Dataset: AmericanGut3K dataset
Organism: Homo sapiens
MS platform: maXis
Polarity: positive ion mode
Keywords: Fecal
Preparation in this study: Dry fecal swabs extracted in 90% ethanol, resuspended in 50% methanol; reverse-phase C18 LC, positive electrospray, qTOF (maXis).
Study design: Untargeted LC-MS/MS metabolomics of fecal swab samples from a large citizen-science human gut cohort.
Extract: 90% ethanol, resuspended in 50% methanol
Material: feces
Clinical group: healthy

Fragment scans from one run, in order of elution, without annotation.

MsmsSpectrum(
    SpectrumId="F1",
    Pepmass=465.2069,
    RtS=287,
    mz=np.array([120.0958, 121.1028, 133.0650, 145.1031, 161.1346, 225.1225, 317.2202, 397.2124, 405.1935, 465.2075]),
    intensity=np.array([688, 992, 688, 830, 709, 830, 709, 769, 1032, 9999])
)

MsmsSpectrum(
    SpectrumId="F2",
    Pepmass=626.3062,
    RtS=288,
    mz=np.array([345.1825, 407.0942, 425.1067, 470.2621, 532.1760, 536.1756, 595.3481, 596.3560, 623.0318, 624.0344]),
    intensity=np.array([3198, 886, 830, 3742, 1716, 923, 4411, 1332, 9999, 2768])
)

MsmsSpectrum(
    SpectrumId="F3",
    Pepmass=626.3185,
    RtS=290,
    mz=np.array([287.9512, 345.1792, 470.2642, 471.2715, 532.1785, 534.1732, 541.0134, 595.3569, 623.0327, 624.0334]),
    intensity=np.array([766, 1567, 1340, 562, 843, 659, 1101, 1849, 9999, 3266])
)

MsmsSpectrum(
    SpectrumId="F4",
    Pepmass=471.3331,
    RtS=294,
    mz=np.array([171.1387, 172.1394, 453.3060, 454.3022, 469.2044]),
    intensity=np.array([9999, 1477, 1770, 453, 1214])
)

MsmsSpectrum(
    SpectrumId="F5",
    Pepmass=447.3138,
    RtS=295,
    mz=np.array([133.0618, 286.1940, 299.1981, 411.2873, 413.3023, 429.3003, 430.3032, 431.3170, 445.2449, 447.3165]),
    intensity=np.array([1136, 996, 996, 1346, 1136, 9999, 2272, 1277, 2230, 1697])
)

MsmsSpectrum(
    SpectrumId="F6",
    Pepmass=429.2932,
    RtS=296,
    mz=np.array([81.0718, 159.0888, 183.9560, 189.0475, 207.1376, 227.1431, 339.2315, 344.9903, 393.2952, 413.3001]),
    intensity=np.array([6232, 4806, 4935, 4806, 6490, 4545, 5064, 4674, 5322, 9999])
)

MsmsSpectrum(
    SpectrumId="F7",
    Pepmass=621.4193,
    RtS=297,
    mz=np.array([245.9385, 267.9429, 331.9546, 351.9623, 393.9709, 475.9933, 477.9906, 540.0057, 558.0157, 621.4175]),
    intensity=np.array([1902, 1459, 2307, 1418, 3120, 2517, 2436, 6684, 2499, 9999])
)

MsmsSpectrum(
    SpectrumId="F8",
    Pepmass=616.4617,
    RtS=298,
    mz=np.array([117.0899, 243.9404, 245.9367, 246.9204, 247.9257, 331.9589, 349.9649, 475.9879, 599.4431, 616.4672]),
    intensity=np.array([5815, 6152, 6611, 5019, 4729, 5229, 5605, 4770, 5395, 9999])
)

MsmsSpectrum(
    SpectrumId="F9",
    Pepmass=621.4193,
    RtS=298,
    mz=np.array([245.9370, 287.9478, 331.9560, 393.9691, 455.9906, 475.9922, 477.9863, 540.0062, 558.0175, 621.4193]),
    intensity=np.array([1963, 1206, 1422, 1620, 1500, 1201, 1688, 4472, 2124, 9999])
)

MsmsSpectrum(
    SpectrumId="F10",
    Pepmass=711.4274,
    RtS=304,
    mz=np.array([411.2498, 412.2554, 413.2659, 414.2694]),
    intensity=np.array([6801, 2497, 9999, 2131])
)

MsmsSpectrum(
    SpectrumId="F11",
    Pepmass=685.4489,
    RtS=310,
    mz=np.array([337.2575, 338.2572, 355.2628, 356.2667, 373.2713, 374.2784, 375.2844, 461.2770, 623.3042, 683.3250]),
    intensity=np.array([701, 938, 9999, 2661, 7660, 1472, 1211, 677, 974, 1924])
)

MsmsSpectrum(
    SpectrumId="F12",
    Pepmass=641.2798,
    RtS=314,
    mz=np.array([199.1470, 283.1576, 399.2228, 519.2515, 579.2678, 581.2615, 582.2563, 638.2831, 639.3046, 641.2733]),
    intensity=np.array([2573, 1127, 1054, 2181, 1348, 4167, 1446, 1348, 5932, 9999])
)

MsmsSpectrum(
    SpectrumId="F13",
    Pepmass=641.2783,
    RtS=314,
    mz=np.array([128.0627, 157.1044, 199.1482, 259.1688, 401.1987, 461.2252, 521.2396, 581.2574, 639.2999, 641.2782]),
    intensity=np.array([859, 898, 2656, 976, 925, 846, 898, 2018, 3308, 9999])
)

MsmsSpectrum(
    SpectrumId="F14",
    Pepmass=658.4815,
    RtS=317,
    mz=np.array([117.0905, 175.1325, 233.1747, 291.2196, 335.1617, 349.1795, 483.3559, 519.1118, 595.2991, 655.3270]),
    intensity=np.array([9999, 9120, 4047, 1357, 1214, 1833, 1500, 1142, 976, 3237])
)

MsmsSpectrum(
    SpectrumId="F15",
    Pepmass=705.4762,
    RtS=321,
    mz=np.array([161.1322, 247.1698, 337.2536, 339.2684, 355.2617, 356.2650, 357.2791, 358.2834, 373.2719, 375.2878]),
    intensity=np.array([472, 571, 751, 883, 2575, 623, 9999, 2624, 1518, 843])
)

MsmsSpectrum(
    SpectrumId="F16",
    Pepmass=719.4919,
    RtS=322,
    mz=np.array([337.2534, 339.2673, 355.2634, 356.2704, 357.2793, 358.2823, 373.2736, 374.2769, 375.2918, 410.3256]),
    intensity=np.array([550, 690, 1947, 616, 9999, 2427, 1783, 577, 1036, 550])
)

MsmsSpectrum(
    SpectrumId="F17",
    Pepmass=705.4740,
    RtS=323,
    mz=np.array([213.1639, 215.1811, 337.2515, 338.2578, 355.2653, 356.2648, 357.2804, 358.2852, 373.2733, 374.2773]),
    intensity=np.array([785, 793, 2956, 1174, 8651, 2678, 9999, 2885, 7206, 1643])
)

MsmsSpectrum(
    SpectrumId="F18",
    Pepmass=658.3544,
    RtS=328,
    mz=np.array([89.0616, 162.0754, 177.1158, 325.2738, 326.2734, 335.1652, 349.1899, 655.3351, 656.3454, 658.3557]),
    intensity=np.array([1450, 7792, 1837, 9940, 2863, 2204, 1780, 4294, 1664, 9999])
)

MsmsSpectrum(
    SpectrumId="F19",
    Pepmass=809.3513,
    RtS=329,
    mz=np.array([81.0702, 119.0835, 145.0995, 185.1311, 305.2282, 308.2032, 689.3265, 729.3747, 751.3484, 809.3552]),
    intensity=np.array([1568, 1666, 1634, 2907, 1732, 1732, 1830, 3430, 1863, 9999])
)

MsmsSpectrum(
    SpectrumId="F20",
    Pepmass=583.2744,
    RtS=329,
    mz=np.array([89.0580, 283.1677, 283.2070, 401.2318, 461.2549, 463.2301, 521.2771, 523.2561, 581.2963, 583.2763]),
    intensity=np.array([643, 820, 675, 1077, 973, 691, 828, 997, 9999, 8319])
)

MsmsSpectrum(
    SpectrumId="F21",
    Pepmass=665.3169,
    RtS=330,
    mz=np.array([131.0867, 133.0893, 143.0856, 177.1093, 485.2495, 545.2730, 605.2852, 606.3006, 663.4277, 665.3089]),
    intensity=np.array([1234, 1124, 949, 1108, 949, 1124, 2595, 1076, 870, 9999])
)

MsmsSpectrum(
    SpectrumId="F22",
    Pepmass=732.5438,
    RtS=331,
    mz=np.array([117.0898, 131.0723, 145.1013, 147.0756, 175.1337, 221.1407, 247.1547, 297.1860, 429.2786, 732.5417]),
    intensity=np.array([2717, 3152, 1920, 1848, 3332, 2137, 1883, 3078, 2210, 9999])
)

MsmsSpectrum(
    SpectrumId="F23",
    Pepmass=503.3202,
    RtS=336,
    mz=np.array([95.0855, 145.1026, 199.1701, 201.1637, 202.1678, 261.1854, 440.1562, 458.1644, 501.2743, 503.3196]),
    intensity=np.array([281, 459, 253, 3481, 547, 511, 279, 396, 268, 9999])
)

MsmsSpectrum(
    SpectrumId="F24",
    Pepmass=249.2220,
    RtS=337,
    mz=np.array([81.0680, 93.0622, 95.0874, 121.1015, 125.0895, 128.1164, 149.1279, 162.1404, 226.9237, 249.2194]),
    intensity=np.array([1071, 672, 693, 693, 819, 609, 630, 672, 756, 9999])
)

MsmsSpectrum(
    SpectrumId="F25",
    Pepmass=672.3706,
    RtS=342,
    mz=np.array([162.0772, 227.1803, 339.2882, 489.2457, 549.2643, 609.2875, 610.2901, 669.3091, 670.3162, 672.3680]),
    intensity=np.array([1224, 3571, 2573, 1049, 2898, 2663, 1482, 9999, 4497, 1741])
)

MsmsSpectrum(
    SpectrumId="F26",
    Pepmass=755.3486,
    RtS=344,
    mz=np.array([177.1109, 253.1944, 313.2207, 453.2640, 635.3046, 693.3420, 695.3210, 705.3983, 753.3712, 755.3512]),
    intensity=np.array([989, 1216, 1068, 940, 1316, 1236, 2314, 910, 7782, 9999])
)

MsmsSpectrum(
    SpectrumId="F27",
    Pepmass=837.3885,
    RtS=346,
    mz=np.array([133.0837, 161.1336, 417.2415, 477.2657, 657.3274, 737.4955, 777.3737, 778.3750, 779.3883, 837.3854]),
    intensity=np.array([1393, 956, 703, 830, 1645, 745, 1645, 1561, 1378, 9999])
)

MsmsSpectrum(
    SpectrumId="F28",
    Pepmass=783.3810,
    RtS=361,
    mz=np.array([601.3365, 603.3138, 661.3536, 721.3907, 723.3480, 779.3861, 780.3875, 781.3984, 781.5107, 783.3780]),
    intensity=np.array([1086, 1153, 971, 1634, 2634, 1394, 2106, 9999, 1413, 6982])
)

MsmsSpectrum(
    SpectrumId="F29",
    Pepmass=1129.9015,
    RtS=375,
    mz=np.array([323.2763, 341.2841, 359.2950, 360.2979, 735.5963, 753.6038, 754.6049, 755.6060]),
    intensity=np.array([461, 1180, 9999, 2097, 684, 2898, 1603, 402])
)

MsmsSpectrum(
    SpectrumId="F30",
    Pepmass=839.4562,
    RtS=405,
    mz=np.array([539.3337, 599.3605, 600.3594, 659.3747, 719.3965, 779.4157, 780.4246, 835.4410, 836.4501, 837.4634]),
    intensity=np.array([3920, 4008, 2815, 5968, 4788, 9999, 4316, 2679, 3237, 9772])
)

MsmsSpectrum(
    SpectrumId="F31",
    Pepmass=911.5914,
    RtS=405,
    mz=np.array([133.0854, 175.1472, 255.2309, 256.2375, 849.4147, 851.4459, 907.6416, 909.4543, 909.5708, 911.5945]),
    intensity=np.array([436, 308, 1282, 619, 598, 393, 525, 3000, 376, 9999])
)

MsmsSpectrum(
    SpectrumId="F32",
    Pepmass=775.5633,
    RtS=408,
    mz=np.array([89.0585, 133.0860, 255.2317, 256.2358, 257.2402, 757.5311, 775.5627]),
    intensity=np.array([590, 819, 9999, 1866, 400, 606, 1445])
)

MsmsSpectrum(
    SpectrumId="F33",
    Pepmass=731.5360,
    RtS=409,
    mz=np.array([89.0593, 133.0867, 255.2329, 256.2359, 713.5062, 731.5371]),
    intensity=np.array([801, 692, 9999, 1824, 589, 1759])
)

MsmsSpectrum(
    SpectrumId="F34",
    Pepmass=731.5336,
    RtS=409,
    mz=np.array([89.0596, 133.0869, 255.2326, 256.2354, 671.4020, 713.5023, 731.5394]),
    intensity=np.array([1027, 801, 9999, 1792, 512, 785, 1636])
)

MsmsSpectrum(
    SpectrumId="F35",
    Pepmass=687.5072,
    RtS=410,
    mz=np.array([89.0589, 133.0857, 255.2321, 256.2355, 669.4745, 670.4801, 687.5064]),
    intensity=np.array([586, 457, 9999, 1848, 887, 418, 1191])
)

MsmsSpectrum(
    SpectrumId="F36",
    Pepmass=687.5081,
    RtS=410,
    mz=np.array([89.0590, 133.0847, 255.2327, 256.2353, 669.4774, 670.4837, 687.5056]),
    intensity=np.array([831, 767, 9999, 1760, 1262, 455, 2481])
)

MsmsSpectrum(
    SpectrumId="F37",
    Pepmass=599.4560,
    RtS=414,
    mz=np.array([133.0871, 255.2324, 256.2377, 581.4247, 582.4272, 599.4597]),
    intensity=np.array([508, 9999, 1527, 1216, 421, 887])
)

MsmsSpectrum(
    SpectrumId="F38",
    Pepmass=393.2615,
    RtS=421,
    mz=np.array([93.0693, 95.0840, 143.0836, 164.1307, 185.1336, 195.1412, 202.0378, 209.1867, 288.1370, 359.3058]),
    intensity=np.array([9186, 9186, 8105, 8378, 9999, 8645, 9999, 8105, 9186, 9726])
)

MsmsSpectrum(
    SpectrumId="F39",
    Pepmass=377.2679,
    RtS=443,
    mz=np.array([81.0708, 89.0567, 151.0721, 179.0989, 335.2622, 359.2797, 375.2010, 375.2715, 375.3118, 377.2705]),
    intensity=np.array([679, 1018, 679, 1070, 1410, 809, 757, 1515, 1332, 9999])
)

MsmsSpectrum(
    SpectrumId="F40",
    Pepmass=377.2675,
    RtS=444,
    mz=np.array([127.1452, 133.0867, 147.1196, 163.1114, 217.1675, 257.1887, 317.2410, 318.2513, 335.2604, 377.2636]),
    intensity=np.array([756, 889, 867, 1089, 778, 822, 956, 956, 2578, 9999])
)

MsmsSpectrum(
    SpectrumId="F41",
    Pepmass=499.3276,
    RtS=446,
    mz=np.array([80.0539, 87.0430, 95.0839, 123.1148, 188.1088, 261.2547, 305.1714, 321.2748, 441.3152, 499.3246]),
    intensity=np.array([1279, 839, 1237, 1048, 1027, 1006, 901, 1824, 1174, 9999])
)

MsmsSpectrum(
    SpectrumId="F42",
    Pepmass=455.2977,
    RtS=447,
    mz=np.array([135.9820, 147.1247, 179.1743, 202.1719, 203.1823, 293.2832, 371.7264, 395.3433, 453.3177, 455.2967]),
    intensity=np.array([702, 585, 552, 568, 635, 518, 602, 652, 1305, 9999])
)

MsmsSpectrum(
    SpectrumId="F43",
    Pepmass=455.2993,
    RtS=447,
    mz=np.array([85.1016, 89.0617, 227.1375, 252.2381, 271.1997, 306.6880, 307.2600, 423.4513, 453.3427, 455.2993]),
    intensity=np.array([537, 462, 462, 487, 562, 462, 524, 512, 649, 9999])
)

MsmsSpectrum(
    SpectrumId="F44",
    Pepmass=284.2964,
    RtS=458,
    mz=np.array([79.0537, 81.0679, 93.0700, 95.0851, 143.0996, 145.1035, 231.9067, 232.8980, 242.2457, 284.2949]),
    intensity=np.array([413, 413, 525, 413, 302, 540, 477, 445, 461, 9999])
)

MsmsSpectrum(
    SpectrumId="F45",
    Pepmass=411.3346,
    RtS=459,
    mz=np.array([149.0948, 173.0975, 175.0989, 185.0994, 187.1113, 191.1062, 192.1077, 201.1345, 267.1768, 395.3286]),
    intensity=np.array([920, 8696, 1092, 1034, 1054, 9999, 1513, 996, 920, 1226])
)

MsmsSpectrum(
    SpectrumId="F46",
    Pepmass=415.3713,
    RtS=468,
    mz=np.array([109.1002, 119.0857, 150.0711, 151.0748, 152.0732, 155.1312, 191.1064, 191.1439, 309.2703, 413.3385]),
    intensity=np.array([597, 466, 539, 9999, 727, 553, 2402, 553, 859, 524])
)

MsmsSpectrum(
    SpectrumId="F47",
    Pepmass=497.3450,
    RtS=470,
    mz=np.array([147.1201, 219.2152, 311.2970, 312.2913, 312.3222, 494.5689, 495.3085, 495.4116, 495.5680, 497.3414]),
    intensity=np.array([1252, 1037, 5248, 1426, 1080, 1361, 1037, 1037, 1317, 9999])
)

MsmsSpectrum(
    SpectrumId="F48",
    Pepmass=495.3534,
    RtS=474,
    mz=np.array([86.0598, 89.0609, 98.9842, 133.0850, 137.1396, 221.1378, 265.1641, 311.2959, 312.2966, 493.3434]),
    intensity=np.array([1915, 1183, 1465, 3071, 1240, 1352, 1240, 9999, 3493, 3408])
)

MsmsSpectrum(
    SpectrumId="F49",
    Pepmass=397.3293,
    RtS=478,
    mz=np.array([87.0429, 131.0826, 148.1296, 169.0204, 181.1234, 187.1496, 251.1870, 338.3395, 395.3380, 397.3297]),
    intensity=np.array([677, 632, 835, 812, 812, 677, 745, 655, 1467, 9999])
)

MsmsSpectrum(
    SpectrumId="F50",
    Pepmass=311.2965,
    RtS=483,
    mz=np.array([81.0661, 88.0785, 97.1033, 109.0673, 112.0870, 121.0986, 143.0819, 161.1304, 270.2838, 311.2947]),
    intensity=np.array([145, 168, 283, 162, 179, 174, 139, 122, 185, 9999])
)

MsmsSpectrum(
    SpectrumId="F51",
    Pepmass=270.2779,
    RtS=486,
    mz=np.array([81.0707, 84.0813, 95.0859, 111.1137, 179.0667, 230.1995, 251.2368, 252.2831, 252.7294, 270.2794]),
    intensity=np.array([319, 464, 300, 319, 300, 255, 227, 264, 300, 9999])
)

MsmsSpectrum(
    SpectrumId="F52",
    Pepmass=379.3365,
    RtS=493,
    mz=np.array([81.0708, 95.0834, 119.0844, 129.0709, 157.0998, 159.1165, 161.1341, 196.1228, 377.2652, 379.3335]),
    intensity=np.array([1793, 931, 1037, 967, 1247, 791, 738, 685, 931, 9999])
)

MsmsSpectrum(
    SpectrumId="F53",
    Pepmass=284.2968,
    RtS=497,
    mz=np.array([87.0444, 93.0689, 133.0863, 146.1103, 168.1454, 224.1915, 227.1800, 241.1042, 284.2958]),
    intensity=np.array([424, 1147, 524, 499, 549, 898, 573, 623, 9999])
)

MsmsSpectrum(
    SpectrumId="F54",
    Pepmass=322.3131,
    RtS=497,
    mz=np.array([112.0725, 123.1156, 140.1034, 199.1450, 217.1346, 225.2244, 250.2107, 267.2210, 322.3134]),
    intensity=np.array([630, 525, 604, 551, 892, 682, 604, 709, 9999])
)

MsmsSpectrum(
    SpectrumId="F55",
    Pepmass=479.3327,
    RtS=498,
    mz=np.array([110.1030, 123.1185, 133.0871, 172.0824, 199.1702, 311.2961, 381.1943, 432.3817, 477.4717, 479.3352]),
    intensity=np.array([640, 640, 1534, 844, 640, 1125, 1023, 665, 716, 9999])
)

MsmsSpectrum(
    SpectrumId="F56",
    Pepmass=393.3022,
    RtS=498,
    mz=np.array([95.0898, 137.1360, 149.0243, 173.1325, 177.1644, 190.1702, 224.1471, 244.2998, 391.3123, 393.2971]),
    intensity=np.array([623, 312, 1063, 300, 358, 300, 335, 381, 958, 9999])
)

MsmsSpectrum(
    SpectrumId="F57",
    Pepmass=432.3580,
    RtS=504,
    mz=np.array([98.9832, 109.1039, 123.1188, 164.0846, 165.0870, 189.0874, 191.1082, 214.9932, 430.3939, 432.3584]),
    intensity=np.array([7060, 1610, 1158, 2119, 1440, 1130, 9999, 1468, 1554, 3728])
)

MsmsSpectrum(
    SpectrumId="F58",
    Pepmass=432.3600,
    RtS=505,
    mz=np.array([98.9828, 109.1005, 151.0741, 152.0827, 164.0836, 189.0895, 191.1065, 192.1078, 325.3135, 432.3608]),
    intensity=np.array([6381, 1872, 1095, 1365, 4333, 1523, 9999, 1793, 1063, 9633])
)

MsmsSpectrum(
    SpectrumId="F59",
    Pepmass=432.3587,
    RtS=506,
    mz=np.array([98.9848, 151.0770, 165.0892, 189.0925, 190.0984, 191.1079, 192.1117, 325.3144, 399.3236, 432.3589]),
    intensity=np.array([5405, 1418, 895, 1239, 1045, 8568, 1433, 1328, 1179, 9999])
)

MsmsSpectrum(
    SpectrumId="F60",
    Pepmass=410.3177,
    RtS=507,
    mz=np.array([93.0693, 97.1033, 123.1141, 137.1317, 161.1362, 203.1125, 203.1804, 291.2957, 351.1856, 410.3182]),
    intensity=np.array([819, 1061, 1192, 875, 1006, 1192, 912, 1173, 912, 9999])
)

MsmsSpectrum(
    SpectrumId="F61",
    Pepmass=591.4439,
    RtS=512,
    mz=np.array([115.1117, 117.0889, 118.0937, 133.0744, 175.1278, 310.3088, 311.2937, 312.3020, 313.2931, 334.2423]),
    intensity=np.array([981, 1394, 499, 525, 843, 800, 9999, 1634, 774, 516])
)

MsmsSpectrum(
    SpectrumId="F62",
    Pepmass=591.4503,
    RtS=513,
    mz=np.array([99.0812, 117.0922, 131.0703, 175.1339, 233.1773, 310.3139, 311.2957, 312.2962, 313.3012, 591.4460]),
    intensity=np.array([840, 1113, 832, 1120, 840, 617, 9999, 2641, 689, 660])
)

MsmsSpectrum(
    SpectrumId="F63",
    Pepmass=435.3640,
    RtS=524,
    mz=np.array([98.9837, 116.9955, 197.0130, 267.1703, 433.3054, 433.3479]),
    intensity=np.array([9999, 875, 460, 615, 620, 681])
)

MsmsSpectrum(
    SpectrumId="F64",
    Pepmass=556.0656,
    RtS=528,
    mz=np.array([81.0301, 81.0697, 117.0897, 124.0819, 175.1339, 215.1494, 233.1755, 373.3824, 553.4102, 554.4137]),
    intensity=np.array([771, 427, 1452, 471, 1847, 643, 886, 510, 9999, 3720])
)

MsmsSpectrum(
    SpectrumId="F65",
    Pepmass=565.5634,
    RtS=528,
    mz=np.array([87.0424, 117.0935, 282.2793, 283.2835, 299.3140, 309.3243, 310.3102, 327.3344, 563.3707, 565.5670]),
    intensity=np.array([1219, 1761, 9999, 1084, 1355, 2492, 6367, 4309, 2330, 9052])
)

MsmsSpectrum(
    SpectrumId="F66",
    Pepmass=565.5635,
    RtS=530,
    mz=np.array([81.0330, 281.2939, 282.2799, 283.2834, 299.3061, 310.3099, 311.3152, 327.3385, 562.3308, 565.5681]),
    intensity=np.array([1525, 1605, 8315, 2032, 2073, 9999, 3393, 1950, 1362, 9145])
)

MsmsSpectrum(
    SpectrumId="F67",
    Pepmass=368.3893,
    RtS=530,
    mz=np.array([97.1021, 132.0982, 185.1378, 200.2007, 242.2580, 259.2587, 298.2602, 309.0719, 366.3089, 368.3915]),
    intensity=np.array([399, 330, 316, 1238, 316, 550, 344, 289, 261, 9999])
)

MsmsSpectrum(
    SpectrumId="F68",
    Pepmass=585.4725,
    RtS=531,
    mz=np.array([87.0449, 102.0702, 117.0915, 133.0846, 465.3958, 469.4060, 582.4501, 583.4014, 583.4528, 585.4696]),
    intensity=np.array([1903, 1178, 1692, 1692, 1571, 1148, 1268, 1148, 9999, 8940])
)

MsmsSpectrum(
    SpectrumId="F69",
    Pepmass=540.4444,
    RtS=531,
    mz=np.array([87.0447, 117.0894, 210.1132, 282.2826, 366.1793, 537.2467, 537.5362, 538.4258, 538.5294, 540.4455]),
    intensity=np.array([3271, 1177, 2800, 3576, 1247, 1294, 2942, 1177, 1529, 9999])
)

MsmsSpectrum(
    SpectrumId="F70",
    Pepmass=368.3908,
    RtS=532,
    mz=np.array([173.1807, 175.1344, 184.1645, 186.2251, 200.1488, 202.2156, 297.2537, 351.2962, 366.3510, 368.3884]),
    intensity=np.array([1108, 1018, 868, 958, 718, 778, 839, 748, 898, 9999])
)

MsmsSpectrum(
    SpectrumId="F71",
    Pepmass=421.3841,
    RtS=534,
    mz=np.array([93.0676, 121.1022, 185.1309, 187.1470, 203.1840, 217.1956, 227.1762, 269.2284, 297.2523, 419.3346]),
    intensity=np.array([7204, 9999, 7496, 8087, 8671, 8379, 7941, 9116, 8970, 8379])
)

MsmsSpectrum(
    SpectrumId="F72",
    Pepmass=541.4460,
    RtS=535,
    mz=np.array([87.0447, 153.1719, 263.2402, 283.2765, 294.0601, 522.5334, 538.2622, 539.3866, 539.4312, 541.4475]),
    intensity=np.array([1661, 1157, 1216, 2433, 1098, 1603, 1306, 1306, 8842, 9999])
)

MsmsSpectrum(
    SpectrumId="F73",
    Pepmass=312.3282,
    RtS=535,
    mz=np.array([100.0722, 121.0601, 267.1473, 270.2815, 293.2305, 312.3276]),
    intensity=np.array([405, 518, 428, 1194, 518, 9999])
)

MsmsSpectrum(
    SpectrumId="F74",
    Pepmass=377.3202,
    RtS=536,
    mz=np.array([142.0735, 155.0848, 157.0994, 171.1152, 193.1007, 212.1499, 225.1675, 252.1896, 253.1922, 377.3235]),
    intensity=np.array([1033, 1385, 1059, 1141, 1059, 1087, 1385, 1440, 1059, 9999])
)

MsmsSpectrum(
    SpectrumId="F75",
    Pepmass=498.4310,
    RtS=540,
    mz=np.array([87.0428, 98.9837, 126.0915, 167.1337, 177.1716, 267.1739, 457.3338, 485.1896, 495.5695, 498.4293]),
    intensity=np.array([1322, 3239, 768, 682, 917, 959, 1407, 768, 3711, 9999])
)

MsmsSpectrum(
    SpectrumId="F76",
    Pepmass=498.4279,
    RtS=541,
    mz=np.array([98.9834, 112.0736, 203.1273, 267.1802, 435.3621, 457.3412, 476.3801, 495.5721, 496.5724, 498.4301]),
    intensity=np.array([1535, 716, 952, 553, 522, 420, 440, 1197, 614, 9999])
)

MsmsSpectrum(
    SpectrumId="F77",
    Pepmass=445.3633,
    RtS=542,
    mz=np.array([121.1005, 139.0768, 163.1471, 165.0911, 193.1002, 247.1601, 307.3055, 443.3138, 443.3379, 445.3607]),
    intensity=np.array([2812, 2435, 4249, 3560, 2750, 2500, 2686, 2435, 5624, 9999])
)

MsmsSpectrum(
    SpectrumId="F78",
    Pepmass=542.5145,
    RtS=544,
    mz=np.array([109.1004, 111.1146, 252.2635, 253.2727, 270.2781, 506.4980, 524.5008, 525.5119, 540.5208, 542.5183]),
    intensity=np.array([735, 772, 1992, 735, 1992, 1470, 6386, 1594, 909, 9999])
)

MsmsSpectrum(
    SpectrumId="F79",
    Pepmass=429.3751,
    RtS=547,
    mz=np.array([85.0995, 149.0950, 151.1481, 163.1098, 165.0899, 167.0755, 177.0917, 205.1247, 427.2975, 429.3731]),
    intensity=np.array([679, 647, 415, 1230, 4680, 471, 1677, 671, 934, 9999])
)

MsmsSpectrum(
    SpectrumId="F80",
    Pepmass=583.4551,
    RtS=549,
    mz=np.array([562.4954, 580.5482, 581.4388, 583.4539]),
    intensity=np.array([275, 251, 5405, 9999])
)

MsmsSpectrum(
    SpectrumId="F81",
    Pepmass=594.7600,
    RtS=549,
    mz=np.array([87.0449, 99.0794, 117.0906, 175.1325, 205.1724, 233.1776, 291.2135, 302.1958, 310.3145, 473.4290]),
    intensity=np.array([959, 1448, 9999, 5371, 1027, 3081, 1835, 1010, 3703, 1128])
)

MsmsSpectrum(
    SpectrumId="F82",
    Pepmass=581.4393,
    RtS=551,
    mz=np.array([227.1993, 581.4390]),
    intensity=np.array([58, 9999])
)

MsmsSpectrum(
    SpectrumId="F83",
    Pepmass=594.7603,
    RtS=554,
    mz=np.array([81.0306, 117.0903, 175.1287, 186.1248, 215.1481, 233.1770, 244.1629, 273.1898, 291.2160, 310.3107]),
    intensity=np.array([3051, 9999, 5952, 4641, 3737, 5795, 2212, 3303, 2242, 3178])
)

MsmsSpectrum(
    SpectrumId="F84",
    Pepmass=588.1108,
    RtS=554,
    mz=np.array([79.0651, 87.0423, 108.0900, 117.0899, 137.1047, 175.1332, 204.1547, 233.1744, 349.2628, 585.9445]),
    intensity=np.array([706, 706, 1280, 2282, 1232, 9999, 1461, 3383, 821, 690])
)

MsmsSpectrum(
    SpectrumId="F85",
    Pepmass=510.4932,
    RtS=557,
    mz=np.array([98.9834, 224.2369, 236.2377, 237.2392, 255.2457, 282.2792, 283.2669, 492.4762, 493.4787, 508.5836]),
    intensity=np.array([1722, 1916, 9999, 2695, 1611, 1389, 1805, 8334, 1861, 3972])
)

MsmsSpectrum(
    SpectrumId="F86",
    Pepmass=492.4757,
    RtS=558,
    mz=np.array([85.1026, 95.0842, 98.9867, 116.9981, 236.2401, 237.2226, 267.1701, 435.3539, 490.2831, 492.4739]),
    intensity=np.array([3300, 3200, 9301, 2600, 6699, 2700, 3200, 9398, 2800, 9999])
)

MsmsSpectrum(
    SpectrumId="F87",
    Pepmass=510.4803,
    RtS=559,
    mz=np.array([183.2120, 224.2381, 236.2371, 237.2468, 254.2469, 270.2740, 299.2570, 492.4691, 493.4839, 508.5881]),
    intensity=np.array([2134, 1700, 9999, 3132, 3232, 1333, 1433, 6733, 2734, 2600])
)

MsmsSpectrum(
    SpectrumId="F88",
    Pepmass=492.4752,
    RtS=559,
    mz=np.array([81.0678, 98.9860, 185.1610, 236.2402, 254.2528, 384.3991, 413.8087, 443.4210, 458.3358, 489.3292]),
    intensity=np.array([2868, 9999, 3457, 9335, 3161, 2719, 2059, 2353, 2132, 2353])
)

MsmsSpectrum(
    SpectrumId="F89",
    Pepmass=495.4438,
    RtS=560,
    mz=np.array([85.1012, 95.0829, 98.9836, 109.0985, 391.4384, 435.3558, 436.3585, 457.3483, 478.5001, 492.4767]),
    intensity=np.array([1894, 2723, 9999, 2249, 2071, 3018, 2662, 3490, 2130, 2958])
)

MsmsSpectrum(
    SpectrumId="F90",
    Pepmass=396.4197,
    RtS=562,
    mz=np.array([109.0630, 154.0596, 172.1690, 200.2011, 212.2404, 229.2326, 256.2630, 284.7642, 394.2323, 396.4232]),
    intensity=np.array([319, 239, 384, 565, 203, 312, 428, 239, 297, 9999])
)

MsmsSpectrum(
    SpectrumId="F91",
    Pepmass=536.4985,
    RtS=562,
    mz=np.array([100.0748, 101.0697, 236.2383, 262.2538, 264.2692, 282.2788, 283.2839, 299.3117, 518.4979, 519.5005]),
    intensity=np.array([1133, 1416, 2549, 2408, 2890, 9999, 2634, 1954, 2267, 2012])
)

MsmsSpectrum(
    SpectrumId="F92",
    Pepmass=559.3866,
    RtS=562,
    mz=np.array([97.1001, 124.0851, 266.2864, 284.2953, 520.5206, 538.5201, 539.5233, 556.5279, 557.5356, 559.3809]),
    intensity=np.array([1847, 2452, 2802, 2993, 1942, 7963, 4553, 9999, 7641, 9521])
)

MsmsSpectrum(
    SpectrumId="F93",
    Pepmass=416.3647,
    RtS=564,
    mz=np.array([110.1091, 119.0863, 123.0778, 150.0651, 151.0754, 152.0796, 177.0918, 191.1068, 414.4209, 416.3660]),
    intensity=np.array([570, 1334, 749, 2668, 9999, 870, 749, 2458, 809, 8754])
)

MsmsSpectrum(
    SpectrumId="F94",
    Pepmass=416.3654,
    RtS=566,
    mz=np.array([123.0788, 135.0812, 150.0667, 151.0757, 152.0819, 177.0919, 191.1055, 192.1144, 205.1238, 416.3654]),
    intensity=np.array([443, 321, 830, 7045, 675, 690, 1129, 550, 513, 9999])
)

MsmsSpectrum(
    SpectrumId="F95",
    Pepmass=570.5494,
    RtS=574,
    mz=np.array([87.0424, 266.2866, 284.2983, 286.2771, 310.2775, 534.5229, 552.5342, 553.5439, 567.5833, 570.5436]),
    intensity=np.array([857, 3166, 2849, 778, 976, 1359, 6659, 1622, 712, 9999])
)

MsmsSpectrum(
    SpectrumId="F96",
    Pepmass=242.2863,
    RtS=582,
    mz=np.array([85.1011, 107.0574, 111.1186, 127.1474, 152.1040, 175.0352, 178.1678, 199.2201, 242.2839]),
    intensity=np.array([1268, 347, 359, 395, 347, 239, 251, 263, 9999])
)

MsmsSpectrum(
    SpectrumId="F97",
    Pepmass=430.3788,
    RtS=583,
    mz=np.array([98.9826, 111.1183, 164.0803, 165.0905, 166.0913, 205.1236, 206.1227, 303.2413, 415.2576, 430.3744]),
    intensity=np.array([1223, 1223, 1895, 8228, 1823, 2662, 1630, 1487, 1439, 9999])
)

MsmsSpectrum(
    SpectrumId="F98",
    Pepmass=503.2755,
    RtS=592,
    mz=np.array([133.0289, 173.0718, 264.2843, 265.2734, 441.2340, 457.2682, 458.3071, 501.3505, 501.3951, 503.2802]),
    intensity=np.array([423, 423, 565, 403, 665, 1754, 826, 846, 927, 9999])
)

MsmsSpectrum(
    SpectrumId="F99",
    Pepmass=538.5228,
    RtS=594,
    mz=np.array([243.2465, 252.2682, 264.2403, 264.2697, 265.2727, 282.2789, 283.2859, 371.0913, 520.5060, 521.5237]),
    intensity=np.array([844, 2031, 1399, 9999, 3376, 5410, 950, 792, 8998, 3667])
)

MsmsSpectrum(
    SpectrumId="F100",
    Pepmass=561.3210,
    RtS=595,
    mz=np.array([264.2617, 282.2799, 310.3164, 459.2925, 502.9438, 515.3191, 546.5207, 558.4709, 559.3770, 561.3244]),
    intensity=np.array([1006, 683, 797, 607, 816, 1138, 1727, 645, 9999, 7494])
)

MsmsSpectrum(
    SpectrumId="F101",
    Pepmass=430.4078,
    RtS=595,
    mz=np.array([133.0843, 161.1281, 165.0947, 177.1686, 212.7845, 281.1270, 415.2132, 427.3125, 428.3189, 430.4052]),
    intensity=np.array([309, 331, 562, 320, 573, 364, 562, 496, 662, 9999])
)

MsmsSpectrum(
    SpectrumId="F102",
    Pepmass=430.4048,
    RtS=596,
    mz=np.array([139.0768, 167.0708, 229.1944, 257.1766, 261.1811, 361.2671, 363.1940, 386.3764, 428.7328, 430.4074]),
    intensity=np.array([777, 900, 920, 879, 675, 695, 736, 777, 1104, 9999])
)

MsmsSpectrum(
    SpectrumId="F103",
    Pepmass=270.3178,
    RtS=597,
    mz=np.array([85.1068, 158.1927, 227.0405, 230.1438, 270.3181]),
    intensity=np.array([1020, 1137, 554, 583, 9999])
)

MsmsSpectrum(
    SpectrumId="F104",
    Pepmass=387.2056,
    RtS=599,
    mz=np.array([87.0435, 181.1208, 193.2038, 237.1133, 240.9606, 332.0775, 341.1651, 341.1922, 385.2044, 385.2588]),
    intensity=np.array([2966, 1864, 2373, 2287, 2627, 2204, 2119, 3135, 2033, 9999])
)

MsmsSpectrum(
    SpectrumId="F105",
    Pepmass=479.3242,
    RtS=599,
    mz=np.array([87.0471, 98.9843, 171.1412, 226.2201, 237.9634, 311.1436, 342.9958, 477.3728, 477.4213, 479.3210]),
    intensity=np.array([1000, 1666, 1061, 697, 727, 1152, 727, 848, 1121, 9999])
)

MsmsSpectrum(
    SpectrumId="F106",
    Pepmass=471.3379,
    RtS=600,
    mz=np.array([168.0528, 251.0458, 259.0903, 427.2716, 428.9623, 429.0075, 451.3631, 468.4463, 468.5276, 469.4319]),
    intensity=np.array([6595, 6169, 5959, 4467, 4893, 5319, 8720, 6808, 9999, 5746])
)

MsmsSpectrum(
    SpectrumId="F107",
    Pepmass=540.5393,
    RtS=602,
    mz=np.array([242.2820, 282.2757, 283.2866, 284.2975, 298.3152, 299.3072, 480.3411, 522.5241, 523.5267, 540.5377]),
    intensity=np.array([655, 785, 998, 2291, 1097, 851, 704, 4401, 3027, 9999])
)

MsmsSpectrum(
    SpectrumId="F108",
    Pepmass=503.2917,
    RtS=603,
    mz=np.array([399.2356, 424.3613, 457.2776, 458.1233, 483.3447, 500.3359, 501.2682, 501.2969, 501.3324, 501.3752]),
    intensity=np.array([8442, 6220, 9333, 5108, 6886, 7552, 5553, 5333, 9999, 5553])
)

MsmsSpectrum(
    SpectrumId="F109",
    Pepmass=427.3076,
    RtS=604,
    mz=np.array([149.0948, 163.1432, 217.0789, 240.1205, 267.1497, 311.2895, 408.3410, 424.9958, 425.3473, 427.3014]),
    intensity=np.array([745, 839, 714, 590, 590, 745, 1149, 714, 1087, 9999])
)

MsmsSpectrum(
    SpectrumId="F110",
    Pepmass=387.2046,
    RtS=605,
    mz=np.array([167.1439, 183.0632, 203.1507, 219.1773, 296.1884, 341.1882, 385.2191, 385.2508, 385.2996, 387.2019]),
    intensity=np.array([752, 668, 1197, 835, 891, 1532, 1671, 2368, 1086, 9999])
)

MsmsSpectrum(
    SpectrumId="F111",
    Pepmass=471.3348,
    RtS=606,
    mz=np.array([89.0628, 101.0242, 172.1089, 206.1124, 338.2492, 386.9849, 468.4225, 468.5432, 469.2982, 469.4431]),
    intensity=np.array([7115, 4236, 3049, 4406, 4744, 3557, 4406, 6439, 9999, 8642])
)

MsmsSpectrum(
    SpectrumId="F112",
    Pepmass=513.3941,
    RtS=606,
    mz=np.array([125.1303, 148.0419, 178.1676, 215.1645, 465.3891, 510.3831, 510.4816, 511.2178, 511.4570, 513.3878]),
    intensity=np.array([5468, 5000, 5781, 5156, 5000, 6093, 5312, 7968, 5624, 9999])
)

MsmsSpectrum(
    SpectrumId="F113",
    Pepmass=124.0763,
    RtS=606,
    mz=np.array([81.0698, 83.0610, 84.0628]),
    intensity=np.array([9999, 8888, 8888])
)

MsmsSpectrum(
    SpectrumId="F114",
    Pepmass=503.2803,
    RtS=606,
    mz=np.array([87.0429, 103.0277, 227.2091, 228.2354, 457.2895, 458.2692, 487.2877, 501.3375, 501.3694, 503.2828]),
    intensity=np.array([808, 757, 1161, 682, 985, 909, 606, 1389, 707, 9999])
)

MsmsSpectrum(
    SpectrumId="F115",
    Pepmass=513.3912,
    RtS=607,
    mz=np.array([83.0864, 124.1111, 147.0413, 181.1612, 265.2518, 283.2636, 311.1742, 510.3577, 511.4128, 513.3884]),
    intensity=np.array([2026, 2091, 4379, 2810, 6010, 5034, 3725, 2614, 3269, 9999])
)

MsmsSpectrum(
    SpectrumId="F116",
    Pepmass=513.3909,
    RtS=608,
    mz=np.array([89.0584, 135.1218, 147.0372, 283.2628, 291.9497, 336.8076, 363.1609, 509.5838, 511.4002, 513.3936]),
    intensity=np.array([7604, 7174, 8691, 8261, 6087, 5866, 5866, 8261, 6302, 9999])
)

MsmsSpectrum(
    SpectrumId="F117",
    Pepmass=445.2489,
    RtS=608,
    mz=np.array([89.0583, 217.1878, 235.1463, 366.0964, 399.2261, 417.2350, 443.1484, 443.3061, 443.3460, 443.4725]),
    intensity=np.array([4446, 3055, 3889, 5276, 5416, 3195, 4859, 8331, 9999, 3889])
)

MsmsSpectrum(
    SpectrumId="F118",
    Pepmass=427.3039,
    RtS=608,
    mz=np.array([120.0945, 135.0770, 135.1171, 202.9630, 311.2870, 365.2403, 368.2151, 380.2582, 424.3622, 427.2979]),
    intensity=np.array([749, 930, 594, 956, 672, 465, 517, 491, 568, 9999])
)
